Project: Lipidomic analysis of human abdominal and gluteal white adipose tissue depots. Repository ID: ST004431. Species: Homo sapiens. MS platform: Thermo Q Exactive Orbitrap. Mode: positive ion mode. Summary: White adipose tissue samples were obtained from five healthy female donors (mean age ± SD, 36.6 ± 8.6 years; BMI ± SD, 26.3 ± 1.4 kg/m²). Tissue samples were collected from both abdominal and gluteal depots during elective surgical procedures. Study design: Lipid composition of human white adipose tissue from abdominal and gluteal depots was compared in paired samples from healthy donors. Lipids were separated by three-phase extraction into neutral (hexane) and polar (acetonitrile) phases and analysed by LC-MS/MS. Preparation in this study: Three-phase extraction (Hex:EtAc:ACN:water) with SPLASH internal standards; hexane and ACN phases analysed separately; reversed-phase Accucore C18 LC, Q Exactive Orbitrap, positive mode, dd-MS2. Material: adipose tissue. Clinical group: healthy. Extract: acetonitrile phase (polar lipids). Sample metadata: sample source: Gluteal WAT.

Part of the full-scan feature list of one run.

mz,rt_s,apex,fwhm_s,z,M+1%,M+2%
602.932,176,4.2e4,24,-,-,-
580.918,176,4.0e4,19,-,-,-
259.170,179,2.6e5,16,-,-,-
328.322,179,2.1e5,24,-,-,-
384.348,179,1.6e5,19,-,-,-
256.264,179,1.3e5,32,-,-,-
293.197,179,9.8e4,123,-,-,-
373.901,179,7.7e4,123,-,-,-
560.873,179,6.5e4,96,-,-,-
427.600,179,6.2e4,48,-,-,-
321.242,179,4.7e4,27,-,-,-
331.003,179,4.3e4,27,-,-,-
513.420,182,5.2e5,11,-,-,-
439.427,182,1.2e5,13,-,-,-
430.855,182,8.3e4,126,-,-,-
342.337,182,6.7e4,21,-,-,-
460.365,182,4.9e4,40,-,-,-
374.840,182,4.6e4,19,-,-,-
426.358,184,4.0e5,11,-,-,-
428.375,184,2.5e5,11,-,-,-
399.359,184,2.4e5,11,-,-,-
317.886,184,6.7e4,115,-,-,-
277.129,184,4.7e4,118,-,-,-
333.300,187,5.3e5,37,1,20,-
306.852,187,2.2e5,147,1,26,-
356.910,187,1.9e5,415,-,-,-
378.358,187,1.3e5,40,-,-,-
354.337,187,1.1e5,11,-,-,-
304.896,187,8.6e4,123,-,-,-
425.136,187,7.8e4,121,-,-,-
628.500,187,7.5e4,64,-,-,-
334.876,187,6.7e4,91,-,-,-
429.262,187,6.7e4,37,-,-,-
422.385,187,5.6e4,19,-,-,-
499.080,187,5.5e4,83,-,-,-
509.876,187,5.4e4,107,-,-,-
689.995,187,5.4e4,27,-,-,-
372.167,187,4.7e4,83,-,-,-
419.248,187,4.6e4,37,-,-,-
358.151,187,4.6e4,43,-,-,-
420.297,187,4.6e4,11,-,-,-
395.400,190,5.0e5,11,-,-,-
398.364,190,3.1e5,19,-,-,-
300.896,190,1.8e5,121,-,-,-
284.871,190,1.7e5,428,-,-,-
423.200,190,1.4e5,126,-,-,-
645.468,190,1.1e5,42,-,-,-
297.279,190,9.6e4,21,-,-,-
447.905,190,9.2e4,69,-,-,-
581.400,190,8.9e4,29,-,-,-
432.282,190,8.8e4,123,-,-,-
356.389,190,8.7e4,61,-,-,-
329.361,190,8.5e4,16,-,-,-
294.940,190,6.3e4,91,-,-,-
385.874,190,5.8e4,107,-,-,-
272.945,190,5.2e4,91,-,-,-
257.185,190,5.1e4,29,-,-,-
656.584,190,4.2e4,19,-,-,-
749.401,192,2.2e5,13,-,-,-
744.446,192,1.8e5,16,-,-,-
451.231,192,1.3e5,126,-,-,-
411.173,192,1.1e5,19,-,-,-
360.363,192,1.0e5,13,-,-,-
334.332,192,1.0e5,21,-,-,-
477.359,192,7.9e4,13,-,-,-
379.917,192,6.7e4,80,-,-,-
513.890,192,5.5e4,29,-,-,-
561.867,192,5.1e4,53,-,-,-
252.217,192,4.7e4,37,-,-,-
426.842,192,4.7e4,61,-,-,-
363.311,195,5.3e5,11,-,-,-
463.132,195,5.2e5,11,-,-,-
508.190,195,3.0e5,8,-,-,-
518.323,195,2.8e5,11,-,-,-
371.102,195,1.6e5,8,-,-,-
435.346,195,1.2e5,11,-,-,-
456.231,195,9.2e4,13,-,-,-
436.872,195,7.0e4,78,-,-,-
391.830,195,6.7e4,115,-,-,-
409.373,195,5.5e4,32,-,-,-
289.274,198,3.7e5,37,1,21,-
392.293,198,3.5e5,11,-,-,-
760.475,198,2.3e5,13,-,-,-
412.307,198,2.3e5,13,-,-,-
384.311,198,2.0e5,16,-,-,-
400.182,198,1.7e5,121,-,-,-
352.247,198,1.4e5,72,-,-,-
306.301,198,1.4e5,37,-,-,-
299.111,198,8.9e4,121,-,-,-
389.255,198,7.9e4,45,-,-,-
352.898,198,7.9e4,94,-,-,-
516.392,200,1.5e5,19,-,-,-
513.389,200,1.1e5,21,-,-,-
561.365,200,8.5e4,91,-,-,-
623.956,200,8.5e4,40,-,-,-
439.151,200,7.9e4,94,-,-,-
659.288,200,6.4e4,19,-,-,-
368.220,200,5.8e4,50,-,-,-
447.348,200,5.5e4,35,-,-,-
488.874,200,4.8e4,42,-,-,-
454.293,203,3.4e5,16,-,-,-
392.266,203,2.9e5,342,-,-,-
430.390,203,1.7e5,16,-,-,-
756.488,205,3.4e5,13,-,-,-
804.604,205,2.0e5,29,-,-,-
395.365,205,1.6e5,131,-,-,-
287.149,205,1.6e5,16,-,-,-
285.335,205,1.5e5,145,-,-,-
505.355,205,1.4e5,201,-,-,-
341.233,205,1.3e5,24,-,-,-
268.212,205,1.2e5,61,-,-,-
760.580,208,3.7e5,13,-,-,-
313.366,208,2.3e5,37,-,-,-
558.402,208,2.1e5,19,-,-,-
742.555,211,3.4e5,13,-,-,-
379.253,211,3.3e5,85,-,-,-
443.335,211,2.4e5,13,-,-,-
270.243,211,1.7e5,13,-,-,-
347.316,211,1.0e5,43,-,-,-
498.843,211,9.0e4,88,-,-,-
716.553,213,3.6e5,13,1,38,-
466.411,213,2.1e5,16,-,-,-
441.888,213,9.7e4,252,-,-,-
286.275,216,5.3e5,13,-,-,-
682.365,216,4.3e5,64,-,-,-
637.306,216,3.1e5,40,1,38,-
303.290,216,6.0e4,19,-,-,-
337.236,219,4.2e5,8,-,-,-
360.312,219,3.2e5,11,-,-,-
408.231,219,1.5e5,423,-,-,-
305.913,219,1.2e5,163,-,-,-
642.472,219,5.7e4,56,-,-,-
491.113,219,5.5e4,48,-,-,-
558.474,222,1.7e5,13,-,-,-
499.306,222,1.5e5,83,-,-,-
373.901,222,8.0e4,171,-,-,-
420.277,222,7.7e4,75,-,-,-
507.139,222,4.4e4,14,-,-,-
534.417,224,2.3e5,11,-,-,-
362.867,224,1.5e5,115,-,-,-
513.419,224,5.8e4,73,-,-,-
464.386,227,5.3e5,11,-,-,-
463.380,227,4.9e5,11,-,-,-
430.390,227,3.7e5,19,-,-,-
370.405,227,2.3e5,11,-,-,-
584.454,227,1.6e5,19,-,-,-
311.295,227,9.4e4,43,-,-,-
746.564,227,8.5e4,78,-,-,-
659.289,227,8.5e4,75,-,-,-
506.362,229,4.0e5,13,1,30,-
470.351,229,1.3e5,16,2,59,-
697.439,229,9.8e4,57,-,-,-
561.867,229,5.7e4,24,-,-,-
686.498,229,5.0e4,32,-,-,-
482.362,232,5.4e5,13,1,27,-
547.318,232,3.9e5,8,-,-,-
390.313,232,2.0e5,11,-,-,-
412.296,232,1.4e5,11,-,-,-
414.869,232,8.3e4,97,-,-,-
430.855,232,7.5e4,86,-,-,-
572.490,232,4.5e4,11,-,-,-
461.328,235,1.4e5,569,-,-,-
510.357,235,1.1e5,24,-,-,-
275.278,235,1.0e5,131,-,-,-
520.334,235,5.1e4,54,-,-,-
509.877,235,5.1e4,59,-,-,-
265.217,235,4.9e4,32,-,-,-
385.155,235,4.8e4,37,-,-,-
442.126,235,4.6e4,43,-,-,-
672.527,238,4.4e5,11,-,-,-
418.317,238,4.1e5,8,-,-,-
484.437,238,2.6e5,19,-,-,-
467.458,238,1.6e5,13,-,-,-
446.349,238,1.0e5,11,-,-,-
277.217,238,6.7e4,94,-,-,-
379.857,238,5.2e4,24,-,-,-
563.406,238,4.9e4,19,-,-,-
328.358,240,4.4e5,16,-,-,-
464.316,240,2.7e5,11,-,-,-
511.485,240,2.1e5,11,-,-,-
306.852,240,1.9e5,345,-,-,-
344.317,240,1.5e5,11,-,-,-
353.343,240,9.2e4,38,-,-,-
338.343,240,8.1e4,110,-,-,-
496.405,243,6.8e4,13,-,-,-
256.264,246,2.9e5,13,-,-,-
396.385,246,2.7e5,8,-,-,-
314.342,246,2.6e5,11,-,-,-
286.230,246,2.3e5,16,-,-,-
369.385,246,1.4e5,19,-,-,-
457.351,246,1.1e5,13,1,36,-
435.370,246,1.1e5,27,-,-,-
398.401,246,9.2e4,37,-,-,-
733.520,246,8.2e4,54,2,86,-
744.445,248,3.4e5,11,-,-,-
298.348,248,2.7e5,136,-,-,-
650.441,248,2.1e5,19,1,30,-
765.375,248,9.7e4,11,-,-,-
374.064,248,5.7e4,51,-,-,-
355.369,248,5.4e4,11,-,-,-
259.133,248,4.5e4,13,-,-,-
428.375,251,3.3e5,11,-,-,-
391.343,251,2.4e5,21,-,-,-
689.494,251,1.8e5,32,2,74,-
385.211,251,1.6e5,790,-,-,-
324.218,251,1.4e5,129,-,-,-
711.507,251,1.3e5,32,2,101,-
749.401,254,3.3e5,13,1,48,-
667.481,254,2.6e5,27,2,68,-
518.371,254,1.6e5,8,-,-,-
546.401,254,1.2e5,41,-,-,-
370.369,254,7.4e4,19,-,-,-
341.270,254,4.8e4,16,-,-,-
507.139,254,4.7e4,13,-,-,-
645.468,256,2.9e5,54,2,67,-
527.368,256,5.1e4,21,-,-,-
422.883,256,4.3e4,16,-,-,-
326.306,259,3.1e5,11,-,-,-
336.327,259,2.1e5,13,-,-,-
385.380,259,8.8e4,22,-,-,-
346.881,259,6.8e4,97,-,-,-
572.490,259,4.2e4,16,-,-,-
376.320,262,4.4e5,11,-,-,-
371.102,262,4.3e5,11,-,-,-
354.338,262,3.8e5,11,-,-,-
623.454,262,3.3e5,46,2,77,-
399.395,262,2.2e5,11,-,-,-
393.300,262,6.5e4,11,-,-,-
365.347,262,6.4e4,11,-,-,-
384.348,262,6.1e4,46,-,-,-
601.442,264,4.1e5,38,2,69,-
427.390,264,2.3e5,14,-,-,-
299.223,264,4.7e4,51,-,-,-
579.428,267,4.8e5,41,2,61,-
802.523,267,2.1e5,14,-,-,-
426.395,267,1.7e5,11,-,-,-
368.221,267,7.4e4,102,-,-,-
674.414,267,4.6e4,22,-,-,-
342.301,270,3.9e5,11,-,-,-
400.182,270,1.4e5,123,-,-,-
557.415,272,4.0e5,51,2,68,-
282.280,272,1.3e5,38,-,-,-
860.597,272,6.5e4,102,-,-,-
372.348,272,5.7e4,22,-,-,-
535.402,275,4.1e5,33,2,60,-
314.306,275,2.6e5,11,-,-,-
434.321,275,1.9e5,8,-,-,-
546.355,275,1.7e5,11,-,-,-
390.323,275,9.8e4,230,-,-,-
395.328,278,4.0e5,11,-,-,-
270.280,278,3.7e5,14,-,-,-
513.389,278,3.6e5,46,2,53,-
482.856,278,6.2e4,70,-,-,-
364.343,281,3.9e5,14,-,-,-
412.416,281,3.9e5,19,1,24,-
421.331,281,3.0e5,11,-,-,-
347.317,281,2.4e5,11,-,-,-
384.312,281,2.2e5,11,-,-,-
529.532,281,1.6e5,11,-,-,-
393.291,281,1.5e5,16,-,-,-
398.327,281,7.2e4,11,-,-,-
376.271,281,5.9e4,86,-,-,-
363.294,283,3.5e5,78,1,23,-
491.376,283,3.0e5,51,2,45,-
259.170,283,2.7e5,11,-,-,-
512.469,283,1.4e5,13,-,-,-
712.455,283,1.3e5,11,-,-,-
470.852,283,8.1e4,19,-,-,-
545.462,283,6.2e4,83,-,-,-
549.064,283,6.1e4,27,-,-,-
287.149,283,6.0e4,37,-,-,-
469.363,286,2.5e5,30,2,40,-
352.247,286,1.6e5,426,-,-,-
920.691,286,8.4e4,19,-,-,-
753.422,286,6.8e4,27,-,-,-
260.158,286,5.7e4,11,-,-,-
303.290,289,2.3e5,13,-,-,-
447.349,289,1.2e5,110,-,-,-
320.317,289,9.4e4,22,-,-,-
325.272,289,8.5e4,46,-,-,-
410.857,289,6.2e4,22,-,-,-
658.490,292,4.9e5,8,-,-,-
577.746,292,1.2e5,35,3,71,-
876.664,292,1.1e5,38,-,-,-
385.236,292,8.8e4,88,-,-,-
592.756,292,6.1e4,19,-,-,-
449.304,294,5.3e5,13,-,-,-
495.490,294,3.2e5,13,-,-,-
409.312,294,2.0e5,19,-,-,-
424.898,294,1.8e5,348,-,-,-
832.638,294,1.3e5,46,-,-,-
492.886,294,1.2e5,406,-,-,-
375.845,294,7.0e4,81,-,-,-
414.322,294,6.4e4,30,-,-,-
443.833,294,4.8e4,51,-,-,-
342.301,297,2.6e5,11,-,-,-
548.395,297,1.8e5,29,3,64,-
563.071,297,1.3e5,57,3,71,-
836.090,297,8.8e4,16,-,-,-
363.253,297,8.4e4,73,-,-,-
510.438,297,7.5e4,24,-,-,-
573.852,297,6.2e4,13,-,-,-
788.611,300,1.5e5,27,1,53,-
813.575,300,1.2e5,46,2,86,-
356.279,300,9.0e4,59,-,-,-
769.549,302,2.6e5,59,2,100,-
792.064,302,1.7e5,37,2,51,-
674.414,302,5.6e4,19,-,-,-
340.395,305,4.3e5,72,1,25,-
504.369,305,3.6e5,13,-,-,-
672.544,305,2.2e5,29,-,-,-
431.385,305,1.8e5,19,-,-,-
744.585,305,1.8e5,21,-,-,-
408.310,305,1.8e5,43,-,-,-
519.044,305,1.6e5,62,3,110,-
533.720,305,1.5e5,54,3,94,-
747.535,307,5.0e5,43,2,75,-
684.541,307,1.9e5,11,-,-,-
700.559,307,1.9e5,16,1,42,-
447.223,307,1.1e5,24,-,-,-
458.422,307,9.9e4,16,-,-,-
515.211,307,7.7e4,11,-,-,-
299.222,307,5.7e4,24,-,-,-
257.137,307,5.4e4,29,-,-,-
507.139,307,5.1e4,13,-,-,-
379.236,310,2.2e5,24,-,-,-
504.703,310,1.1e5,43,-,-,-
302.145,310,7.8e4,121,-,-,-
427.600,310,7.5e4,107,-,-,-
315.254,310,5.9e4,24,-,-,-
656.531,313,2.5e5,13,-,-,-
673.547,313,1.0e5,13,-,-,-
356.317,313,8.9e4,16,-,-,-
510.394,313,8.7e4,16,-,-,-
395.389,313,7.4e4,19,-,-,-
521.850,313,6.0e4,16,-,-,-
420.297,313,5.6e4,62,-,-,-
640.896,315,2.3e5,345,-,-,-
584.381,315,1.2e5,240,-,-,-
317.306,315,9.8e4,59,-,-,-
678.473,315,9.0e4,13,-,-,-
322.186,315,6.6e4,121,-,-,-
567.366,318,7.4e4,241,-,-,-
306.243,318,7.0e4,105,-,-,-
334.876,318,6.8e4,121,-,-,-
444.442,318,6.7e4,11,-,-,-
644.496,318,6.2e4,24,-,-,-
372.067,318,5.6e4,107,-,-,-
565.406,321,3.9e5,19,-,-,-
584.526,321,2.4e5,8,-,-,-
612.506,321,2.1e5,13,-,-,-
371.102,321,1.8e5,61,-,-,-
391.830,321,7.3e4,115,-,-,-
481.875,323,3.8e5,21,2,56,-
336.261,323,1.5e5,27,3,62,-
461.830,323,7.6e4,158,-,-,-
483.345,326,4.8e5,11,-,-,-
584.454,326,4.1e5,11,-,-,-
568.479,326,2.1e5,13,-,-,-
310.311,326,1.7e5,16,-,-,-
346.881,326,7.0e4,163,-,-,-
261.112,326,5.7e4,21,-,-,-
568.428,329,3.3e5,11,-,-,-
358.202,329,2.8e5,375,-,-,-
598.506,329,2.4e5,11,-,-,-
317.886,329,1.1e5,369,-,-,-
550.922,329,1.1e5,61,-,-,-
354.337,329,8.0e4,11,-,-,-
350.304,331,5.2e5,8,-,-,-
524.453,331,2.5e5,19,-,-,-
566.410,331,2.3e5,16,-,-,-
413.296,331,7.1e4,27,-,-,-
488.359,331,6.0e4,21,-,-,-
412.416,334,2.2e5,13,-,-,-
798.597,334,1.0e5,11,-,-,-
300.218,334,8.0e4,348,-,-,-
773.485,334,7.7e4,126,-,-,-
1168.853,334,7.2e4,32,-,-,-
464.896,334,6.5e4,16,-,-,-
454.294,337,3.5e5,91,1,25,-
450.359,337,2.3e5,74,-,-,-
1080.801,337,1.3e5,45,1,72,-
1124.827,337,1.1e5,37,1,60,-
328.249,337,8.8e4,372,-,-,-
641.398,337,8.8e4,246,-,-,-
480.427,339,2.4e5,16,-,-,-
1036.774,339,2.2e5,43,1,53,-
260.158,339,8.0e4,45,-,-,-
287.149,339,6.5e4,45,-,-,-
293.174,339,5.2e4,27,-,-,-
362.927,342,5.1e5,299,-,-,-
840.658,342,4.5e5,11,-,-,-
790.561,342,4.5e5,16,1,56,-
371.164,342,4.4e5,16,-,-,-
266.173,342,4.3e5,13,-,-,-
343.132,342,2.8e5,13,-,-,-
788.545,342,2.6e5,19,-,-,-
368.884,342,2.5e5,372,-,-,-
425.135,342,2.4e5,13,-,-,-
992.748,342,2.3e5,48,1,76,-
